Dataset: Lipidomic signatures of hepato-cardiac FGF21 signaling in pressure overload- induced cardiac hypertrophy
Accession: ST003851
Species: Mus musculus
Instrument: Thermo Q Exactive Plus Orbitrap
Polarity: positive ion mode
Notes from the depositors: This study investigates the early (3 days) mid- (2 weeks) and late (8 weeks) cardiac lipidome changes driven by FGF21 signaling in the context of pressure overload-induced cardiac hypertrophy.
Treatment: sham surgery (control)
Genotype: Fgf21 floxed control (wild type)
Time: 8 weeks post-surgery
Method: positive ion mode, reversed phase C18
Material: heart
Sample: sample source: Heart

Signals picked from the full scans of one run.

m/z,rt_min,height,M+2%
236.1866,17.33,1.2e6,-
259.1653,17.33,8.1e5,-
256.1656,17.33,7.6e5,-
558.4025,17.33,6.8e5,-
284.2121,17.36,7.4e5,-
270.1812,17.36,6.8e5,-
266.1976,17.39,7.8e5,-
197.1844,17.39,6.3e5,-
266.1387,17.42,1.1e6,-
224.1868,17.44,7.0e5,-
236.2121,17.48,8.2e5,-
171.1574,17.48,7.0e5,-
295.2491,17.48,6.9e5,-
396.3322,17.50,8.3e5,-
262.2026,17.50,8.0e5,-
209.1761,17.50,7.4e5,-
238.1993,17.50,6.5e5,-
163.0868,17.53,7.9e5,-
279.1815,17.53,7.5e5,-
293.2458,17.53,6.5e5,-
305.2222,17.53,6.2e5,-
275.1866,17.56,8.5e5,-
233.1286,17.56,8.3e5,-
438.3792,17.62,7.2e5,-
333.2838,17.65,6.1e5,-
308.1968,17.68,7.5e5,-
265.1659,17.71,5.9e5,-
238.1993,17.74,6.2e5,-
159.1129,17.80,6.6e5,-
256.1656,17.83,7.7e5,-
315.2543,17.83,7.3e5,-
242.1499,17.83,6.9e5,-
299.1964,17.83,6.4e5,-
170.1371,17.86,1.0e6,-
193.1611,17.86,6.9e5,-
252.1788,17.89,8.9e5,-
157.1700,17.89,7.1e5,-
558.4026,17.89,6.9e5,-
236.1396,17.92,8.0e5,-
168.1215,17.92,7.3e5,-
222.1495,17.95,1.2e6,-
212.1476,17.95,8.8e5,-
213.1680,18.01,9.4e5,-
310.2124,18.01,7.9e5,-
280.2382,18.04,8.0e5,-
335.2916,18.04,6.2e5,-
269.1495,18.10,6.7e5,-
160.0759,18.13,1.2e6,-
193.0974,18.15,9.3e5,-
283.2016,18.18,1.0e6,-
257.1495,18.18,7.6e5,-
295.2491,18.21,7.0e5,-
285.3344,18.24,7.3e5,-
245.1941,18.27,1.1e6,-
253.2103,18.30,1.0e6,-
238.1438,18.30,9.1e5,-
159.0918,18.30,8.9e5,-
270.1812,18.30,6.9e5,-
266.1975,18.30,6.7e5,-
305.2448,18.30,6.5e5,-
571.4147,18.33,9.7e5,-
305.2222,18.33,7.3e5,-
272.1756,18.36,7.7e5,-
159.1210,18.36,7.5e5,-
279.1814,18.39,8.1e5,-
238.1993,18.39,6.9e5,-
924.6478,18.39,6.6e5,-
205.1614,18.39,6.4e5,-
297.2286,18.42,6.9e5,-
529.3678,18.45,7.5e5,-
238.1799,18.45,7.0e5,-
210.1238,18.45,6.8e5,-
178.0865,18.48,8.5e5,-
187.1232,18.51,8.1e5,-
291.1702,18.51,6.3e5,-
168.1214,18.54,7.2e5,-
236.1949,18.57,7.3e5,-
162.0915,18.60,1.2e6,-
154.0865,18.60,1.1e6,-
269.1495,18.60,6.9e5,-
170.1653,18.63,1.0e6,-
214.1187,18.63,9.5e5,-
154.1422,18.63,8.6e5,-
284.1968,18.66,8.9e5,-
203.1182,18.69,1.0e6,-
243.1856,18.69,8.5e5,-
202.1076,18.69,7.7e5,-
285.2172,18.69,7.4e5,-
256.1656,18.69,6.2e5,-
233.1286,18.72,8.5e5,-
263.1390,18.72,8.0e5,-
178.1592,18.75,9.4e5,-
270.1813,18.77,7.1e5,-
573.4409,18.81,9.4e5,-
188.1647,18.81,9.3e5,-
208.1698,18.81,8.8e5,-
259.1653,18.81,8.2e5,-
235.1888,18.81,8.2e5,-
529.3680,18.81,6.6e5,-
293.1859,18.83,1.1e6,-
170.1371,18.83,9.4e5,-
338.3416,18.83,8.7e5,-
202.1803,18.83,7.4e5,-
283.1652,18.86,1.3e6,-
320.2808,18.86,1.2e6,-
183.1212,18.86,9.0e5,-
240.2151,18.89,1.2e6,-
277.1547,18.89,1.1e6,-
237.1235,18.89,1.1e6,-
321.2536,18.89,8.9e5,-
291.2371,18.89,7.4e5,-
251.1391,18.92,1.0e6,-
322.2125,18.95,1.2e6,-
290.1863,18.95,1.2e6,-
213.1235,18.95,1.2e6,-
291.2067,18.95,1.1e6,-
208.1527,18.95,1.0e6,-
346.2965,18.98,1.2e6,-
330.2651,18.98,1.1e6,-
248.1870,19.01,1.3e6,-
323.2441,19.01,1.2e6,-
224.1838,19.01,1.2e6,-
369.4285,19.01,1.1e6,-
321.2286,19.01,1.1e6,-
315.2543,19.04,1.2e6,-
171.1130,19.04,1.1e6,-
170.1290,19.04,1.1e6,-
250.1663,19.06,1.0e6,-
230.1864,19.46,3.9e5,-
216.1708,19.62,3.9e5,-
198.1240,19.62,3.5e5,-
183.1688,19.68,3.6e5,-
